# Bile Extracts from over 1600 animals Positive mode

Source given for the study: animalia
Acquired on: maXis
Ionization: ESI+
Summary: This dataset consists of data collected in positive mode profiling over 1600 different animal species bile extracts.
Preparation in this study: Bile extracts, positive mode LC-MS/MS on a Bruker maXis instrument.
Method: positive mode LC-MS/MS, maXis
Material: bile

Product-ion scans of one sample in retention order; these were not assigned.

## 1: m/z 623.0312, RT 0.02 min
269.940 / 5.0
287.947 / 5.2
291.938 / 5.1
331.952 / 11.0
333.947 / 4.6
351.959 / 6.5
393.969 / 20.9
413.978 / 16.3
415.973 / 16.1
455.986 / 17.5
457.982 / 6.8
475.994 / 24.2
477.988 / 38.2
478.986 / 6.6
540.005 / 93.8
541.011 / 13.3
558.019 / 28.6
623.034 / 100.0

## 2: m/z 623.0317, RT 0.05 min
269.940 / 5.0
289.944 / 6.7
331.951 / 10.9
351.960 / 7.3
353.957 / 6.4
393.970 / 24.5
413.975 / 13.5
415.968 / 12.2
455.985 / 16.6
457.987 / 5.9
475.993 / 20.7
477.989 / 41.0
478.988 / 5.7
540.006 / 100.0
541.008 / 15.1
558.019 / 36.4
559.024 / 4.9
623.031 / 97.3

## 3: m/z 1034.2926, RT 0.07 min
212.042 / 3.4
301.138 / 9.4
413.127 / 4.0
413.162 / 10.1
413.199 / 12.7
413.264 / 100.0
414.266 / 18.2
415.272 / 9.7
926.017 / 3.4

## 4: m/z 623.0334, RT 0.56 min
289.943 / 5.4
290.927 / 4.7
331.955 / 15.1
351.963 / 12.0
373.961 / 4.5
393.970 / 22.0
395.967 / 4.7
413.977 / 15.9
415.973 / 11.3
455.990 / 21.6
457.985 / 7.1
475.994 / 26.3
477.990 / 38.8
478.989 / 5.6
540.007 / 100.0
541.005 / 9.3
558.020 / 33.0
623.032 / 87.6

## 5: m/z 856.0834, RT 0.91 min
233.146 / 3.2
234.985 / 3.7
235.055 / 100.0
236.058 / 11.2
253.051 / 5.6
414.266 / 3.4
551.085 / 3.2
622.029 / 3.5
644.022 / 15.3
645.010 / 3.8

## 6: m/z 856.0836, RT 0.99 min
235.009 / 8.4
235.059 / 100.0
236.020 / 3.6
236.060 / 14.9
643.999 / 11.4

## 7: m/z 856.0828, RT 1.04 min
193.009 / 3.5
235.059 / 100.0
236.059 / 16.3
338.081 / 4.4
431.158 / 4.0
644.008 / 13.8

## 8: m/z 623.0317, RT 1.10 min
289.939 / 6.1
290.921 / 5.0
291.939 / 5.0
331.955 / 11.3
351.959 / 7.6
393.969 / 25.8
395.965 / 5.4
413.976 / 16.2
415.975 / 14.1
455.989 / 18.6
457.986 / 5.9
475.994 / 22.5
477.988 / 40.8
478.986 / 6.6
540.006 / 100.0
541.005 / 13.2
558.018 / 36.7
623.033 / 91.3

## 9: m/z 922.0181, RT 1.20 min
541.029 / 3.3
670.051 / 3.2
789.709 / 3.7
789.998 / 3.4
922.011 / 100.0

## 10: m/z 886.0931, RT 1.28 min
229.115 / 4.6
253.118 / 4.4
265.017 / 8.9
265.067 / 100.0
266.072 / 16.9
335.943 / 4.6
434.531 / 5.0
605.438 / 4.4
644.011 / 12.2

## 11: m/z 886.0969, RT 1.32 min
217.036 / 3.5
264.992 / 4.0
265.067 / 100.0
266.039 / 6.5
266.066 / 18.7
267.111 / 3.6
269.048 / 3.5
622.025 / 6.6
643.996 / 14.6

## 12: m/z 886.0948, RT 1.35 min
264.989 / 4.9
265.067 / 100.0
265.137 / 3.7
266.071 / 11.9
644.009 / 10.8

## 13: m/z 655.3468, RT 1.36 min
189.015 / 6.3
265.073 / 8.0
269.152 / 5.2
301.135 / 27.6
302.144 / 6.2
353.094 / 8.2
364.184 / 5.5
374.917 / 6.9
413.208 / 11.6
413.267 / 100.0
414.231 / 9.6
414.270 / 22.7

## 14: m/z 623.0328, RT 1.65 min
287.947 / 5.4
289.940 / 7.1
290.926 / 6.1
291.939 / 6.4
331.954 / 12.2
351.957 / 6.4
393.969 / 26.2
413.977 / 13.5
415.972 / 16.5
455.987 / 20.5
457.987 / 5.9
475.993 / 24.7
477.989 / 38.5
478.982 / 5.7
540.006 / 100.0
541.008 / 12.7
558.015 / 34.9
623.033 / 87.6

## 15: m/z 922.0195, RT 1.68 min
239.071 / 3.0
239.105 / 2.6
259.060 / 2.8
301.095 / 3.3
655.962 / 2.6
922.022 / 100.0

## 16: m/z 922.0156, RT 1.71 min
223.098 / 4.8
275.957 / 2.5
514.093 / 2.3
535.030 / 2.2
789.988 / 3.5
922.012 / 100.0

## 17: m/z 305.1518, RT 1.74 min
137.046 / 100.0
191.079 / 75.8
303.105 / 92.3

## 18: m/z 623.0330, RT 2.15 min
289.942 / 5.6
331.954 / 13.3
351.960 / 10.2
353.954 / 7.0
393.968 / 25.1
395.965 / 5.3
413.973 / 14.2
415.974 / 14.7
455.986 / 23.8
457.983 / 6.9
475.990 / 25.3
477.988 / 42.6
478.991 / 5.2
540.007 / 100.0
541.008 / 12.4
558.018 / 29.9
559.023 / 5.4
623.030 / 83.0

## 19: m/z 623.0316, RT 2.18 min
287.942 / 5.2
289.944 / 7.0
290.929 / 5.2
331.952 / 13.0
351.955 / 8.6
373.962 / 5.9
393.970 / 30.0
413.977 / 14.0
415.969 / 15.9
455.988 / 18.7
457.984 / 7.5
475.995 / 23.2
477.989 / 40.0
478.981 / 4.9
540.005 / 100.0
541.010 / 10.6
558.014 / 33.0
623.033 / 87.1

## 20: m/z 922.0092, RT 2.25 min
416.053 / 4.0
423.973 / 3.9
493.059 / 3.3
788.948 / 3.2
789.909 / 3.3
789.998 / 5.5
922.022 / 100.0

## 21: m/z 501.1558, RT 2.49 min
137.052 / 5.5
142.093 / 6.1
215.073 / 5.9
215.125 / 8.1
225.082 / 6.0
283.152 / 14.3
292.032 / 6.7
294.163 / 5.3
298.181 / 5.3
300.992 / 7.2
301.076 / 60.0
302.021 / 7.9
302.073 / 18.2
303.068 / 10.3
317.094 / 10.3
319.033 / 5.3
403.069 / 5.6
501.155 / 100.0

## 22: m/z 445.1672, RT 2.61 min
120.059 / 4.5
169.087 / 3.7
194.103 / 3.9
203.061 / 4.4
213.093 / 3.5
215.116 / 4.7
217.072 / 4.8
240.088 / 4.5
243.058 / 3.5
249.075 / 5.6
265.183 / 4.1
267.119 / 9.2
272.016 / 4.1
283.114 / 4.2
344.112 / 3.5
356.731 / 3.6
415.164 / 5.2
445.166 / 100.0

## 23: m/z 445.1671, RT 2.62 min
108.041 / 7.4
140.991 / 6.1
148.054 / 6.3
151.070 / 6.6
176.071 / 6.0
181.057 / 11.3
208.015 / 6.0
209.134 / 8.5
233.976 / 5.9
245.092 / 6.0
247.020 / 6.0
249.080 / 9.5
268.115 / 7.2
283.118 / 6.0
371.066 / 7.7
380.200 / 6.0
415.147 / 9.4
445.162 / 100.0

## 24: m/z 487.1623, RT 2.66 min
111.071 / 3.9
149.098 / 3.6
209.076 / 49.4
210.037 / 4.8
210.084 / 4.1
235.042 / 3.5
253.049 / 4.3
261.059 / 4.3
261.112 / 3.7
263.088 / 3.8
271.081 / 5.6
299.071 / 3.9
299.124 / 3.6
299.156 / 4.2
301.073 / 100.0
302.074 / 12.9
303.055 / 5.2
327.236 / 3.7

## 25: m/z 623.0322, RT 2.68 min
125.991 / 5.2
289.943 / 6.5
290.928 / 5.6
329.957 / 5.8
331.951 / 14.2
351.959 / 8.2
353.956 / 4.8
393.968 / 20.3
413.978 / 13.1
415.970 / 12.9
455.984 / 16.1
457.980 / 6.3
475.995 / 21.2
477.992 / 36.8
540.007 / 93.6
541.009 / 10.7
558.019 / 29.9
623.032 / 100.0

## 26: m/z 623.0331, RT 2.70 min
287.947 / 5.9
289.942 / 9.5
290.930 / 5.7
331.953 / 12.3
351.965 / 8.3
353.951 / 6.3
393.969 / 24.2
413.976 / 14.7
415.974 / 17.0
455.987 / 19.8
457.983 / 7.8
475.993 / 25.6
477.988 / 42.9
478.985 / 5.3
540.006 / 100.0
541.002 / 10.8
558.018 / 36.1
623.030 / 94.5

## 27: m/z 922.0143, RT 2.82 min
257.025 / 2.9
284.983 / 2.8
543.251 / 2.9
583.142 / 3.3
591.144 / 3.0
677.982 / 5.5
922.013 / 100.0

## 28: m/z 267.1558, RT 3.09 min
107.042 / 7.1
109.062 / 6.0
133.069 / 7.1
137.051 / 7.3
149.014 / 7.3
149.097 / 6.2
151.114 / 5.7
152.044 / 5.6
159.033 / 7.0
160.044 / 6.4
181.020 / 6.5
181.048 / 12.4
188.040 / 5.9
191.160 / 5.6
205.082 / 6.5
224.058 / 6.1
265.134 / 10.7
267.157 / 100.0

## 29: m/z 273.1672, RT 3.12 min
159.076 / 1.8
161.055 / 1.8
161.076 / 1.8
163.036 / 1.5
181.025 / 1.7
181.058 / 2.1
189.020 / 1.7
207.052 / 3.6
210.079 / 1.5
215.037 / 1.5
215.071 / 1.8
215.131 / 1.5
225.071 / 1.9
231.079 / 2.1
241.021 / 1.8
271.110 / 2.3
271.148 / 15.8
273.165 / 100.0

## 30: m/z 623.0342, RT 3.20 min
125.990 / 5.7
274.937 / 5.7
287.948 / 5.7
289.943 / 12.3
291.940 / 6.4
331.951 / 12.6
351.956 / 7.5
393.972 / 21.4
413.976 / 16.3
415.974 / 15.0
455.990 / 21.0
457.986 / 7.8
475.994 / 26.0
477.988 / 41.7
540.006 / 100.0
541.003 / 10.1
558.019 / 40.1
623.030 / 99.0

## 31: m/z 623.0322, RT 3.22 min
269.939 / 6.5
289.943 / 7.7
290.931 / 4.5
331.954 / 12.0
351.961 / 10.6
353.955 / 5.6
393.971 / 25.5
413.975 / 12.7
415.975 / 17.5
455.989 / 20.0
457.984 / 8.3
475.995 / 23.5
477.988 / 38.3
478.986 / 4.5
540.005 / 100.0
541.008 / 13.1
558.013 / 33.1
623.031 / 94.9

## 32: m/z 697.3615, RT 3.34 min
181.089 / 4.3
227.119 / 4.0
255.087 / 6.3
277.106 / 3.9
306.148 / 5.8
307.107 / 5.7
307.147 / 14.1
309.148 / 6.1
319.096 / 5.1
337.219 / 4.0
363.051 / 4.6
385.079 / 5.3
387.090 / 4.7
419.020 / 4.1
431.134 / 4.4
453.160 / 4.9
695.253 / 4.6
697.366 / 100.0

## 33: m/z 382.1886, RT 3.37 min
111.047 / 20.9
133.078 / 18.2
167.066 / 30.0
177.109 / 22.7
181.043 / 24.6
259.096 / 17.2
263.107 / 29.7
264.127 / 16.9
302.077 / 20.2
303.127 / 41.7
305.164 / 17.1
320.114 / 20.0
323.150 / 24.6
349.165 / 33.3
365.199 / 35.5
366.195 / 22.5
379.173 / 18.6
382.192 / 100.0

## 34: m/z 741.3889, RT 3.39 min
133.084 / 2.1
256.127 / 1.9
258.100 / 2.1
263.076 / 4.4
307.158 / 1.8
349.127 / 2.1
349.170 / 2.5
349.250 / 1.9
350.054 / 1.8
351.147 / 2.1
351.203 / 1.9
413.270 / 5.2
502.901 / 1.8
515.144 / 1.8
555.326 / 1.8
738.000 / 2.1
739.366 / 3.0
741.386 / 100.0

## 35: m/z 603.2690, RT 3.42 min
227.060 / 8.7
245.068 / 23.5
246.073 / 3.3
263.079 / 100.0
264.083 / 10.0
281.091 / 6.3
286.096 / 6.5
413.265 / 13.5
414.267 / 3.6
415.161 / 75.6
416.166 / 13.5
417.163 / 3.8

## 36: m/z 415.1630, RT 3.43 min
189.015 / 4.7
189.041 / 3.9
207.045 / 4.1
209.051 / 3.3
227.060 / 22.5
227.086 / 9.3
228.061 / 6.1
229.093 / 4.0
245.069 / 86.5
246.078 / 5.4
263.080 / 100.0
264.080 / 6.4
281.082 / 5.6
286.089 / 3.0
413.265 / 4.1
415.159 / 7.6

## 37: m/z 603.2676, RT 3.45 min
181.052 / 17.1
184.068 / 13.0
207.068 / 9.4
241.139 / 9.0
245.064 / 22.7
263.079 / 72.9
264.091 / 10.9
281.095 / 12.1
288.101 / 9.0
301.092 / 16.4
301.136 / 36.6
307.152 / 12.9
413.194 / 10.2
413.261 / 100.0
414.263 / 17.8
415.110 / 12.5
415.158 / 59.0
416.167 / 17.5

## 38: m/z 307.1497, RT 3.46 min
106.031 / 5.7
120.085 / 9.2
121.075 / 5.8
153.024 / 7.4
159.040 / 9.6
163.072 / 7.6
181.051 / 5.3
198.007 / 5.7
209.088 / 5.9
245.073 / 9.7
248.974 / 6.0
258.068 / 5.7
277.177 / 5.6
289.140 / 12.3
290.144 / 5.3
290.196 / 5.7
305.152 / 16.1
307.149 / 100.0

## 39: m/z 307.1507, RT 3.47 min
107.048 / 8.2
121.101 / 6.6
134.022 / 5.0
165.058 / 4.7
167.054 / 7.7
179.043 / 6.2
179.109 / 5.4
184.078 / 6.1
189.066 / 5.8
211.068 / 4.7
216.158 / 5.4
245.073 / 7.1
248.152 / 4.7
248.984 / 5.4
265.090 / 6.0
292.098 / 13.8
305.186 / 5.5
307.150 / 100.0

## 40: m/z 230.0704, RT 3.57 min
100.990 / 3.1
105.033 / 80.4
106.035 / 6.6
123.082 / 7.2
149.059 / 96.1
150.065 / 6.9
151.069 / 5.8
160.991 / 8.6
163.030 / 12.1
179.003 / 13.0
181.035 / 8.7
184.007 / 3.1
197.013 / 30.9
215.023 / 100.0
215.995 / 3.1
216.027 / 10.5
220.033 / 6.6

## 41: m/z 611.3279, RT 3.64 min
133.086 / 51.7
155.070 / 12.0
177.110 / 24.4
184.077 / 11.9
217.098 / 16.7
261.137 / 18.3
287.141 / 14.2
305.161 / 11.3
349.189 / 16.6
375.206 / 11.9
393.209 / 16.1
413.261 / 14.9
438.249 / 11.6
481.258 / 13.2
608.325 / 16.5
608.817 / 14.9
609.273 / 15.6
611.324 / 100.0

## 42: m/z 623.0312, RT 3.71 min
125.992 / 5.6
233.077 / 17.9
289.943 / 6.3
331.956 / 13.2
351.954 / 11.2
353.949 / 5.6
373.961 / 6.5
393.969 / 28.0
413.975 / 16.7
415.974 / 13.4
455.986 / 25.4
457.981 / 7.4
475.994 / 26.2
477.990 / 42.9
540.007 / 100.0
541.004 / 14.7
558.013 / 39.0
623.033 / 92.1

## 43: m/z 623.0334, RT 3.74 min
233.075 / 6.1
289.947 / 6.1
291.943 / 6.4
329.956 / 5.4
331.952 / 10.5
351.960 / 8.3
393.970 / 21.9
413.977 / 16.4
415.969 / 13.7
455.984 / 19.1
457.981 / 6.6
475.993 / 22.0
477.988 / 45.1
539.905 / 6.4
540.006 / 100.0
541.006 / 14.4
558.015 / 34.8
623.032 / 93.8

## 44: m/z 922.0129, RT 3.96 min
177.117 / 4.6
271.065 / 4.0
293.094 / 4.5
312.153 / 4.2
433.943 / 5.4
469.667 / 4.4
485.248 / 4.2
494.201 / 4.4
556.147 / 4.5
572.227 / 4.5
610.891 / 3.9
789.979 / 4.2
790.016 / 4.3
922.015 / 100.0

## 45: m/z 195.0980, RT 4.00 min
107.051 / 3.4
133.028 / 32.2
134.034 / 5.1
135.043 / 38.7
136.044 / 6.8
162.993 / 4.2
163.039 / 100.0
164.042 / 10.0

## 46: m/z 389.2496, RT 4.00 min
121.032 / 1.4
121.082 / 0.9
148.975 / 1.0
149.024 / 30.4
150.027 / 1.5
215.125 / 1.0
217.051 / 4.2
218.052 / 1.2
287.141 / 1.0
327.042 / 1.0
327.078 / 1.0
389.250 / 100.0

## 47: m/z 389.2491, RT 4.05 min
123.068 / 3.1
149.024 / 100.0
150.029 / 7.5
167.033 / 4.2
169.097 / 3.2
335.225 / 3.5
387.227 / 12.7
389.249 / 72.0

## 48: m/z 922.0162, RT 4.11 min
152.116 / 3.8
233.066 / 5.4
246.060 / 4.0
247.095 / 4.3
259.141 / 4.0
308.167 / 3.8
351.214 / 6.3
357.145 / 3.9
395.129 / 3.8
484.280 / 4.1
538.169 / 4.1
558.025 / 4.2
561.253 / 4.0
651.099 / 3.9
746.308 / 4.0
789.994 / 4.0
791.670 / 4.0
922.010 / 100.0

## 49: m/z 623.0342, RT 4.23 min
233.076 / 7.3
287.948 / 6.7
289.945 / 8.2
290.929 / 7.2
309.942 / 6.2
331.956 / 12.0
351.957 / 8.9
393.972 / 22.4
413.977 / 17.0
415.972 / 14.4
455.989 / 22.3
457.987 / 7.8
475.993 / 26.1
477.988 / 42.2
540.006 / 99.8
541.012 / 12.6
558.015 / 29.7
623.032 / 100.0

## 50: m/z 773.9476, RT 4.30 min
337.253 / 18.7
338.254 / 4.6
462.266 / 100.0
463.269 / 29.8
464.271 / 8.5
480.277 / 44.6
481.278 / 12.5
498.288 / 22.5
499.291 / 8.0
500.293 / 3.0
516.298 / 10.7

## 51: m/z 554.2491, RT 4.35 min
137.057 / 3.6
147.991 / 3.3
184.071 / 21.3
185.074 / 3.2
261.109 / 3.6
267.124 / 3.5
283.151 / 5.7
293.168 / 5.1
295.152 / 3.3
302.118 / 4.6
395.239 / 3.9
502.270 / 6.4
536.202 / 4.1
536.249 / 9.9
537.238 / 6.8
551.301 / 5.3
552.298 / 4.3
554.244 / 100.0

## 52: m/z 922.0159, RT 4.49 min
104.108 / 6.3
261.100 / 9.8
289.169 / 5.6
341.183 / 4.7
343.156 / 6.7
379.221 / 5.0
405.040 / 5.4
477.173 / 4.7
482.241 / 4.9
497.192 / 5.6
532.318 / 5.0
558.237 / 5.6
560.263 / 8.4
561.234 / 5.2
677.211 / 5.9
709.239 / 5.5
790.007 / 7.4
922.017 / 100.0

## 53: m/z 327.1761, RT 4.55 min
107.045 / 1.6
125.056 / 1.4
133.063 / 2.5
138.096 / 1.1
152.058 / 3.3
153.065 / 2.1
157.100 / 1.3
187.153 / 1.1
209.047 / 1.2
215.024 / 1.9
227.136 / 1.4
233.040 / 2.3
252.051 / 1.4
285.129 / 16.5
286.142 / 2.4
309.156 / 1.6
319.111 / 1.8
327.176 / 100.0

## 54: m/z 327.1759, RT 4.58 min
121.080 / 1.3
122.032 / 1.3
145.109 / 1.4
148.085 / 1.4
152.063 / 3.8
153.065 / 1.7
168.063 / 1.5
205.118 / 1.4
215.032 / 1.3
233.031 / 4.6
245.078 / 2.1
245.145 / 1.5
263.085 / 1.6
285.129 / 26.0
286.129 / 3.0
287.148 / 1.7
325.183 / 1.4
327.176 / 100.0

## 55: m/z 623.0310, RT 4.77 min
269.939 / 6.3
289.943 / 7.8
290.929 / 6.3
331.954 / 12.1
351.963 / 7.0
373.968 / 6.1
393.969 / 27.4
413.975 / 19.0
415.969 / 14.7
455.984 / 22.1
457.984 / 6.8
475.992 / 30.2
477.990 / 47.1
478.984 / 6.6
540.007 / 100.0
541.007 / 14.0
558.020 / 33.6
623.032 / 90.2

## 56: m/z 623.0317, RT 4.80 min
289.939 / 7.9
291.942 / 5.9
329.956 / 6.0
331.948 / 16.1
351.961 / 11.1
352.943 / 6.0
393.969 / 23.8
413.974 / 13.8
415.969 / 14.7
455.988 / 20.4
457.975 / 8.1
475.995 / 26.3
477.990 / 44.9
540.006 / 99.2
541.005 / 12.5
558.016 / 32.6
559.018 / 6.1
623.031 / 100.0

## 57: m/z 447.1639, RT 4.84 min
105.033 / 29.3
109.069 / 4.3
133.085 / 4.4
149.030 / 26.0
149.060 / 100.0
150.062 / 14.7
181.047 / 4.5
184.076 / 5.0
193.051 / 4.7
195.101 / 7.4
233.072 / 8.4
235.093 / 4.3
241.109 / 4.1
245.074 / 7.8
256.142 / 6.0
257.059 / 4.3
293.214 / 5.7
386.082 / 4.4

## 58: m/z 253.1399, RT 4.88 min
97.068 / 7.2
107.087 / 7.0
122.066 / 7.4
132.089 / 8.2
133.100 / 8.0
171.031 / 9.6
189.041 / 13.0
191.033 / 7.4
201.043 / 13.2
227.040 / 7.1
228.061 / 12.2
228.977 / 7.4
229.023 / 8.5
245.014 / 7.1
245.068 / 21.9
246.070 / 12.3
249.059 / 10.5
253.142 / 100.0

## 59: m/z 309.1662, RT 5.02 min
99.045 / 5.0
147.109 / 5.2
156.135 / 4.7
159.107 / 4.9
163.122 / 7.3
163.143 / 5.3
177.056 / 4.5
177.130 / 5.0
195.117 / 4.1
204.101 / 4.4
209.124 / 5.4
227.058 / 6.0
235.083 / 5.1
245.071 / 7.5
267.094 / 10.0
267.122 / 37.8
307.193 / 7.9
309.165 / 100.0

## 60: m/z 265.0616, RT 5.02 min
138.987 / 3.6
141.002 / 4.7
143.014 / 3.7
152.062 / 36.8
153.069 / 35.0
159.016 / 9.5
166.078 / 4.0
168.049 / 4.7
169.067 / 7.8
170.071 / 3.8
171.017 / 7.0
171.082 / 4.4
188.977 / 4.5
189.033 / 100.0
190.033 / 11.0
233.032 / 18.4
234.046 / 3.6
265.060 / 80.9

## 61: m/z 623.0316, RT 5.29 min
233.079 / 6.5
289.941 / 10.0
291.940 / 6.1
311.949 / 5.9
331.954 / 14.7
351.960 / 13.2
353.959 / 7.0
393.971 / 29.3
413.976 / 17.0
415.969 / 14.7
455.987 / 24.6
457.987 / 8.1
475.994 / 27.4
477.991 / 47.9
540.007 / 97.1
541.006 / 12.5
558.017 / 39.7
623.031 / 100.0

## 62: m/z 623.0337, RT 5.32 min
233.076 / 6.8
287.944 / 5.8
289.944 / 9.7
331.953 / 12.2
351.958 / 8.7
353.954 / 6.4
373.959 / 6.0
393.968 / 24.8
413.975 / 12.9
415.972 / 14.8
455.985 / 21.1
457.984 / 8.7
475.994 / 23.0
477.988 / 43.0
540.007 / 100.0
541.012 / 12.5
558.018 / 39.7
623.032 / 83.9

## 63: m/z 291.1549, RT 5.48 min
121.069 / 6.3
141.096 / 5.5
160.123 / 5.3
165.121 / 6.0
188.142 / 5.4
233.072 / 5.4
249.058 / 8.6
249.108 / 62.3
250.113 / 10.0
291.153 / 100.0

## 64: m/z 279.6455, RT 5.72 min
95.082 / 4.3
104.108 / 16.5
109.100 / 5.7
112.989 / 7.5
124.996 / 11.6
131.003 / 7.0
149.013 / 11.4
167.026 / 8.7
184.072 / 100.0
185.080 / 6.7
190.960 / 8.5
198.968 / 5.6
216.979 / 24.7
228.975 / 20.1
240.097 / 18.1
244.024 / 7.4
246.985 / 4.9
254.990 / 5.2

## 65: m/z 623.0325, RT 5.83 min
289.944 / 9.3
331.950 / 13.1
337.103 / 17.1
349.965 / 5.9
351.963 / 8.3
393.969 / 30.2
395.969 / 6.3
413.977 / 20.8
415.971 / 17.9
455.988 / 18.8
457.983 / 6.7
475.996 / 25.5
477.988 / 37.5
478.984 / 8.2
540.004 / 97.0
541.003 / 13.1
558.017 / 34.1
623.030 / 100.0

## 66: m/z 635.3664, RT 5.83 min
173.092 / 5.1
181.097 / 9.1
184.071 / 4.8
199.108 / 16.5
217.117 / 70.8
218.118 / 9.0
279.085 / 6.7
297.084 / 100.0
298.091 / 5.9
320.246 / 6.4
323.225 / 6.7
337.105 / 19.0
338.103 / 5.3
339.285 / 16.3
371.115 / 7.2
473.198 / 5.6
617.365 / 9.7
635.359 / 27.3

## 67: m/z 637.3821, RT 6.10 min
173.095 / 3.9
184.074 / 4.8
199.107 / 16.0
217.118 / 86.3
218.121 / 8.5
279.073 / 6.5
297.083 / 100.0
298.086 / 10.1
341.303 / 14.8
342.304 / 4.5
371.117 / 5.9
619.375 / 4.6
637.377 / 28.2

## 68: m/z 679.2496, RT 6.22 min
243.097 / 3.2
337.103 / 32.1
338.107 / 7.6
351.211 / 3.2
365.135 / 100.0
366.138 / 22.6

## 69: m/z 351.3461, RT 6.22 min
112.090 / 6.6
134.036 / 3.8
149.098 / 3.5
156.067 / 3.5
163.073 / 11.4
173.102 / 3.6
184.070 / 3.7
191.105 / 5.1
213.952 / 3.6
240.272 / 4.0
261.178 / 3.7
264.257 / 3.4
267.118 / 28.5
268.111 / 3.5
272.029 / 3.4
309.164 / 100.0
310.166 / 15.3
349.241 / 6.8

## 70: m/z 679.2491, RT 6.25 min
184.074 / 5.3
337.105 / 35.3
338.104 / 6.6
343.221 / 3.9
351.214 / 14.4
365.134 / 100.0
366.137 / 19.1

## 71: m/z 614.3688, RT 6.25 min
122.062 / 14.8
140.071 / 22.6
158.081 / 60.5
159.085 / 4.1
176.093 / 30.5
177.096 / 3.3
184.069 / 3.5
220.035 / 17.2
276.061 / 7.8
294.078 / 8.5
317.206 / 7.6
341.212 / 4.7
341.302 / 100.0
342.307 / 24.7
343.202 / 3.2
343.307 / 4.4
542.320 / 9.3
560.338 / 9.0

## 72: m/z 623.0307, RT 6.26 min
184.075 / 17.2
217.118 / 21.1
289.944 / 10.0
321.238 / 19.6
322.241 / 9.6
331.951 / 9.3
351.961 / 11.2
365.133 / 71.1
366.139 / 17.4
393.976 / 16.5
415.971 / 9.8
455.986 / 16.7
475.986 / 15.9
477.990 / 30.7
540.006 / 100.0
541.014 / 9.8
558.015 / 29.4
623.032 / 87.5

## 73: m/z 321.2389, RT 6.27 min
96.070 / 32.3
119.084 / 25.6
131.088 / 30.8
133.077 / 21.1
147.087 / 31.8
181.028 / 20.6
185.130 / 24.1
206.152 / 19.6
215.049 / 22.8
217.047 / 22.6
217.161 / 20.1
239.117 / 18.9
275.152 / 100.0
281.218 / 20.6
293.147 / 20.3
319.229 / 30.5
319.307 / 30.8
321.238 / 52.1

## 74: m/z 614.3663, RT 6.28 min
122.058 / 9.0
140.070 / 15.7
158.081 / 42.8
176.093 / 25.5
184.069 / 3.6
220.038 / 13.3
276.064 / 5.7
294.068 / 9.4
317.202 / 4.4
335.121 / 11.9
341.303 / 100.0
342.308 / 24.6
365.135 / 5.6
542.321 / 8.5
543.326 / 4.4
560.289 / 4.5
560.337 / 7.3
561.345 / 4.0
